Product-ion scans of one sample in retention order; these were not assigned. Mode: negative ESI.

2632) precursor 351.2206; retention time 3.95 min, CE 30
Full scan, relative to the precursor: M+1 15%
WEAK, 0-20%: m/z 61.987 137.034 176.928 194.939 251.213 269.212 269.248 274.881 290.840 292.891 305.185 307.182 308.852 314.872 332.844
STRONG, 20-100%: m/z 255.233 273.195 351.217

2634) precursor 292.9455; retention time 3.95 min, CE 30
WEAK, 0-20%: m/z 232.924
STRONG, 20-100%: m/z 274.881

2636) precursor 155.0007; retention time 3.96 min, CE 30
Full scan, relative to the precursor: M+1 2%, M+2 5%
WEAK, 0-20%: m/z 58.983 59.041 136.936
STRONG, 20-100%: m/z 59.013

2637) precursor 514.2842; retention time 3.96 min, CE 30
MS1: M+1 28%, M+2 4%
WEAK, 0-20%: m/z 513.531
STRONG, 20-100%: m/z 514.284

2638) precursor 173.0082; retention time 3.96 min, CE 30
WEAK, 0-20%: m/z 71.013 74.024 76.969 99.008 142.998 155.946 173.008
STRONG, 20-100%: m/z 154.946

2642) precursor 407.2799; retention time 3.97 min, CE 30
WEAK, 0-20%: m/z 59.013 108.019 137.035 150.904 152.028 232.924 254.906
STRONG, 20-100%: m/z 151.025 407.280

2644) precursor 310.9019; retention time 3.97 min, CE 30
WEAK, 0-20%: m/z 232.925
STRONG, 20-100%: m/z 274.881 292.891

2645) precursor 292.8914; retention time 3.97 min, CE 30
WEAK, 0-20%: m/z 232.924
STRONG, 20-100%: m/z 274.881 292.891

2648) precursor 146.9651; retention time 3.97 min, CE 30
WEAK, 0-20%: m/z 50.000 57.975 61.955 62.018 65.019 96.939 143.160 146.965
STRONG, 20-100%: m/z 61.987

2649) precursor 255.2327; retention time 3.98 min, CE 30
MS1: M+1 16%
WEAK, 0-20%: m/z 61.987 154.946 172.957 173.007 176.929 194.939 236.895
STRONG, 20-100%: m/z 255.233

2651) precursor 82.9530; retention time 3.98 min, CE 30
WEAK, 0-20%: m/z 66.958
STRONG, 20-100%: m/z 82.953

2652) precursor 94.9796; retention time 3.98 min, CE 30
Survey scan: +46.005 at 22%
WEAK, 0-20%: m/z 79.956
STRONG, 20-100%: m/z 76.969 94.980

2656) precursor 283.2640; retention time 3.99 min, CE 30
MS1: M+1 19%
WEAK, 0-20%: m/z 283.111
STRONG, 20-100%: m/z 283.264

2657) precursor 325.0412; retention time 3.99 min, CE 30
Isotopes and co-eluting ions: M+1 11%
WEAK, 0-20%: m/z 108.019
STRONG, 20-100%: m/z 151.025

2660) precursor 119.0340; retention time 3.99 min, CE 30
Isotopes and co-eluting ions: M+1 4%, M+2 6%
WEAK, 0-20%: m/z 61.987 65.998 84.038 98.012
STRONG, 20-100%: m/z 79.956

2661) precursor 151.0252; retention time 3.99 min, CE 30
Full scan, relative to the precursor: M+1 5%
WEAK, 0-20%: m/z 108.019
STRONG, 20-100%: m/z 151.025

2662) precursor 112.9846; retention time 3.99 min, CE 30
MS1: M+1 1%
WEAK, 0-20%: m/z 68.958 112.984
STRONG, 20-100%: m/z 68.995

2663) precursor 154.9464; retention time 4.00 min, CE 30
WEAK, 0-20%: m/z 136.936
STRONG, 20-100%: m/z 59.013 154.946

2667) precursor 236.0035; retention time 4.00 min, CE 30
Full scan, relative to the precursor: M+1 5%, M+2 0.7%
WEAK, 0-20%: m/z 59.013 142.998 150.905 217.909
STRONG, 20-100%: m/z 61.987 151.025

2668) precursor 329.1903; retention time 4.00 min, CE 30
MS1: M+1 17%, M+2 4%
WEAK, 0-20%: m/z 50.921 63.921 63.961 111.008 113.989 150.987 157.114 166.190 172.957 204.962 224.952 232.067 260.757 313.853
STRONG, 20-100%: m/z 137.035 154.946 251.212 329.190

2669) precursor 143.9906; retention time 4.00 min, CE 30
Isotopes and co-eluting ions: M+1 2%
WEAK, 0-20%: m/z 64.057 74.024 125.991
STRONG, 20-100%: m/z 61.987

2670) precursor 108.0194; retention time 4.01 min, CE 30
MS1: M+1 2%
WEAK, 0-20%: m/z 65.997
STRONG, 20-100%: m/z 108.019

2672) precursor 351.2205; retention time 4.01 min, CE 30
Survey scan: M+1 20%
WEAK, 0-20%: m/z 151.025 176.929 194.939 251.213 254.906 269.212 269.248 274.880 290.841 292.891 305.184 307.183 308.852 314.872 332.844
STRONG, 20-100%: m/z 255.233 273.195 351.217

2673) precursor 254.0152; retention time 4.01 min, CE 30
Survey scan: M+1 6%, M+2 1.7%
WEAK, 0-20%: m/z 61.955 74.024 172.097
STRONG, 20-100%: m/z 61.987

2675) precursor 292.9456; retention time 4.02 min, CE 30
WEAK, 0-20%: m/z 232.924
STRONG, 20-100%: m/z 274.881

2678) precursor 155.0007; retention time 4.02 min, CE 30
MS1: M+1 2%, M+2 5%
WEAK, 0-20%: m/z 58.983 59.041 136.936
STRONG, 20-100%: m/z 59.013

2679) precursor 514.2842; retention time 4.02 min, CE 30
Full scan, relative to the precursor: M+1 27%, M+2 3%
WEAK, 0-20%: m/z 513.531
STRONG, 20-100%: m/z 514.284

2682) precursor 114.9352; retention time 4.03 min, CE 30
WEAK, 0-20%: m/z 59.013 71.049 97.930
STRONG, 20-100%: m/z 114.935

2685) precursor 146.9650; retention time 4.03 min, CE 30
WEAK, 0-20%: m/z 57.975 81.059 146.965
STRONG, 20-100%: m/z 61.987

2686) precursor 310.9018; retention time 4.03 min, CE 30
WEAK, 0-20%: m/z 232.924
STRONG, 20-100%: m/z 274.881 292.891

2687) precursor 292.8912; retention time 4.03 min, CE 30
WEAK, 0-20%: m/z 232.924
STRONG, 20-100%: m/z 274.881 292.891

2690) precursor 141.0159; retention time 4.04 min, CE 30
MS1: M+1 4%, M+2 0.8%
WEAK, 0-20%: m/z 51.656 53.361 53.767 55.347 62.176 63.591 66.768 78.397 82.525 91.708 92.257 99.232 99.462 109.250 122.356 141.020
STRONG, 20-100%: m/z 59.013

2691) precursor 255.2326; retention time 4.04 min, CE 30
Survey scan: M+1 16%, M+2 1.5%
WEAK, 0-20%: m/z 61.987 154.946 172.957 173.007 176.929 194.939 236.896
STRONG, 20-100%: m/z 255.233

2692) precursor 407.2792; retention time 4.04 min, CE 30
WEAK, 0-20%: m/z 59.013 108.019 152.028 232.924 254.906
STRONG, 20-100%: m/z 151.025 407.280

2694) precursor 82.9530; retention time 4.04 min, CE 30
WEAK, 0-20%: m/z 66.958
STRONG, 20-100%: m/z 82.953

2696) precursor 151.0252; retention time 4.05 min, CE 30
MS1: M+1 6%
WEAK, 0-20%: m/z 108.019
STRONG, 20-100%: m/z 151.025

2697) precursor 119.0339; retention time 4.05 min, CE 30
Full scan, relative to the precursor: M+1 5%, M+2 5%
STRONG, 20-100%: m/z 59.013 65.048 79.956

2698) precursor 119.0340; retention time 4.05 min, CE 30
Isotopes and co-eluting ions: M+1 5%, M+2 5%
WEAK, 0-20%: m/z 81.096 82.086 82.974 93.034
STRONG, 20-100%: m/z 79.956

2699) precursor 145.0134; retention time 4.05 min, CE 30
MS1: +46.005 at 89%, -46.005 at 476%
STRONG, 20-100%: m/z 59.013 71.013 85.920 87.008 99.081 101.060 110.973 115.003 135.862 142.812 145.014

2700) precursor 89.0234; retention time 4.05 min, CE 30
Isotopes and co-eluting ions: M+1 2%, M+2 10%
WEAK, 0-20%: m/z 52.970 60.992 68.091 71.013 87.008
STRONG, 20-100%: m/z 89.023

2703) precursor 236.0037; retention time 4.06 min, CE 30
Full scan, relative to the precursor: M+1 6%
WEAK, 0-20%: m/z 59.013 142.998 150.904 151.143 217.909
STRONG, 20-100%: m/z 61.987 151.025

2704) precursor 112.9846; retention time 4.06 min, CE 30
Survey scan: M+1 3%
WEAK, 0-20%: m/z 68.958 69.031 112.984
STRONG, 20-100%: m/z 68.995

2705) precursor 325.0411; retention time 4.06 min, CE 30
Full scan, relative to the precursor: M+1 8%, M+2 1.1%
STRONG, 20-100%: m/z 151.025

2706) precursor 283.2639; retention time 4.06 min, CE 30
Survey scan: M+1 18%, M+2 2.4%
WEAK, 0-20%: m/z 283.111
STRONG, 20-100%: m/z 283.264

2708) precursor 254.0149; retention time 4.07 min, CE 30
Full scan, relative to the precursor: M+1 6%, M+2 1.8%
WEAK, 0-20%: m/z 61.955 74.024 172.097
STRONG, 20-100%: m/z 61.987

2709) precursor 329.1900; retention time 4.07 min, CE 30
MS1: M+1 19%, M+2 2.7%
WEAK, 0-20%: m/z 61.987 63.961 63.975 111.008 151.025 152.862 154.947 158.914 172.957 188.986 198.866 204.962 282.330 299.780 325.833
STRONG, 20-100%: m/z 137.035 251.213 329.190

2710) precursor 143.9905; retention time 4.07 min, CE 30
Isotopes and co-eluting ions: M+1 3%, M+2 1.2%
WEAK, 0-20%: m/z 53.940 63.886 71.012 74.024 127.984 128.035
STRONG, 20-100%: m/z 61.987

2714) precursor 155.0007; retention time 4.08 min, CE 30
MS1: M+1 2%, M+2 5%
WEAK, 0-20%: m/z 58.983 59.041 136.936
STRONG, 20-100%: m/z 59.013

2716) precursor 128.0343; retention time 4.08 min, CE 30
WEAK, 0-20%: m/z 57.033 68.000 72.044 79.937 79.956
STRONG, 20-100%: m/z 128.034

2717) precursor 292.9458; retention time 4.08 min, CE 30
WEAK, 0-20%: m/z 232.924
STRONG, 20-100%: m/z 274.881

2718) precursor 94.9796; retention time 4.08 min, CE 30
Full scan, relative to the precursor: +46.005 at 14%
STRONG, 20-100%: m/z 76.969 79.956 94.980

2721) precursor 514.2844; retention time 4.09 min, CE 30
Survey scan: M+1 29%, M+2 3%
WEAK, 0-20%: m/z 513.531
STRONG, 20-100%: m/z 514.284

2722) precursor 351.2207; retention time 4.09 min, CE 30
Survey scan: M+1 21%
WEAK, 0-20%: m/z 151.025 176.928 194.939 232.924 251.212 254.906 269.212 269.248 274.880 290.841 292.892 305.184 307.183 308.852 332.844
STRONG, 20-100%: m/z 255.233 273.195 351.217

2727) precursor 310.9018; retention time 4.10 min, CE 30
WEAK, 0-20%: m/z 232.924
STRONG, 20-100%: m/z 274.881 292.891

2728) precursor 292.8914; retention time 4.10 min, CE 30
WEAK, 0-20%: m/z 232.924
STRONG, 20-100%: m/z 274.881 292.891

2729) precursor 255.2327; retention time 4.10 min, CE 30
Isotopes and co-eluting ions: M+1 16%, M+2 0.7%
WEAK, 0-20%: m/z 61.987 99.008 154.947 172.957 173.007 194.939 236.896
STRONG, 20-100%: m/z 255.233

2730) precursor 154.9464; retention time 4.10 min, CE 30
WEAK, 0-20%: m/z 58.983 136.936
STRONG, 20-100%: m/z 59.013 154.946

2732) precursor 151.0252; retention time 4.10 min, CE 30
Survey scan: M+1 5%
WEAK, 0-20%: m/z 108.019
STRONG, 20-100%: m/z 151.025

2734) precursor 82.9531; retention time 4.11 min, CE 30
WEAK, 0-20%: m/z 66.958
STRONG, 20-100%: m/z 82.953

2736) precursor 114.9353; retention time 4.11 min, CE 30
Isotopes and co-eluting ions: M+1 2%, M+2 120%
WEAK, 0-20%: m/z 59.013 71.049 97.930
STRONG, 20-100%: m/z 114.935

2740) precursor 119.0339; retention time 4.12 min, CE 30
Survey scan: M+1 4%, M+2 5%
WEAK, 0-20%: m/z 57.069 61.987 94.029
STRONG, 20-100%: m/z 79.956

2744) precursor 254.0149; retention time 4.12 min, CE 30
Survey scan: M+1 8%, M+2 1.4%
WEAK, 0-20%: m/z 61.955 62.018 74.024 172.097
STRONG, 20-100%: m/z 61.987

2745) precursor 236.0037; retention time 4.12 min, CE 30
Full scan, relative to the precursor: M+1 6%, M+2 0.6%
WEAK, 0-20%: m/z 59.013 61.956 142.998 150.905 217.909
STRONG, 20-100%: m/z 61.987 151.025

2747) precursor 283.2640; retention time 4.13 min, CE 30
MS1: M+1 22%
WEAK, 0-20%: m/z 282.952 283.110
STRONG, 20-100%: m/z 283.264

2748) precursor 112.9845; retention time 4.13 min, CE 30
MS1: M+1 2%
WEAK, 0-20%: m/z 68.958 69.031 69.033 95.951 112.984
STRONG, 20-100%: m/z 68.995

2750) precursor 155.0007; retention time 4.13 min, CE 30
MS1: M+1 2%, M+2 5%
WEAK, 0-20%: m/z 58.983 59.041 136.936
STRONG, 20-100%: m/z 59.013

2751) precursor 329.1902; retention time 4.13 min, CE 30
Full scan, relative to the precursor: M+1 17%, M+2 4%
WEAK, 0-20%: m/z 61.987 91.956 93.021 98.129 111.007 122.112 137.035 172.957 224.952 232.117 251.212 266.273 283.203 317.864 323.243
STRONG, 20-100%: m/z 154.946 188.985 329.191

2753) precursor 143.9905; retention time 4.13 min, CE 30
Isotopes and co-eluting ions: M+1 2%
WEAK, 0-20%: m/z 61.940 74.024
STRONG, 20-100%: m/z 61.987

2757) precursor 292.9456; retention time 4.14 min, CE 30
WEAK, 0-20%: m/z 232.924
STRONG, 20-100%: m/z 274.881

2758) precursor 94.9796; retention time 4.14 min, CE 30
WEAK, 0-20%: m/z 76.925
STRONG, 20-100%: m/z 76.969 79.956 94.980

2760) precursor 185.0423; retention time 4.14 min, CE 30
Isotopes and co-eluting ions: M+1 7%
WEAK, 0-20%: m/z 57.033 89.023 102.971
STRONG, 20-100%: m/z 103.039

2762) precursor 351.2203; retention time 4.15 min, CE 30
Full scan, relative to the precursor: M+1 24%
WEAK, 0-20%: m/z 176.928 194.939 218.940 232.925 254.906 269.212 269.248 274.881 290.841 292.892 305.184 307.182 307.852 308.852 332.845
STRONG, 20-100%: m/z 255.233 273.195 351.217

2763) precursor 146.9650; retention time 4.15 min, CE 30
WEAK, 0-20%: m/z 57.974 146.965
STRONG, 20-100%: m/z 61.987

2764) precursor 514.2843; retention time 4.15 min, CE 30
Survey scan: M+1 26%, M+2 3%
WEAK, 0-20%: m/z 513.532
STRONG, 20-100%: m/z 514.284

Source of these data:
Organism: Mus musculus
MS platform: Thermo Q Exactive HF-X Orbitrap
Sample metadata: method: HILIC negative mode; extract: acetonitrile/methanol/water 4/4/2; material: Liver; genotype: hepatic Pptc7 knockout; treatment: fasting 18 h; chromatography: HILIC; Merck ZIC-HILIC (2.1x100 mm, 3.5 μm)
Title: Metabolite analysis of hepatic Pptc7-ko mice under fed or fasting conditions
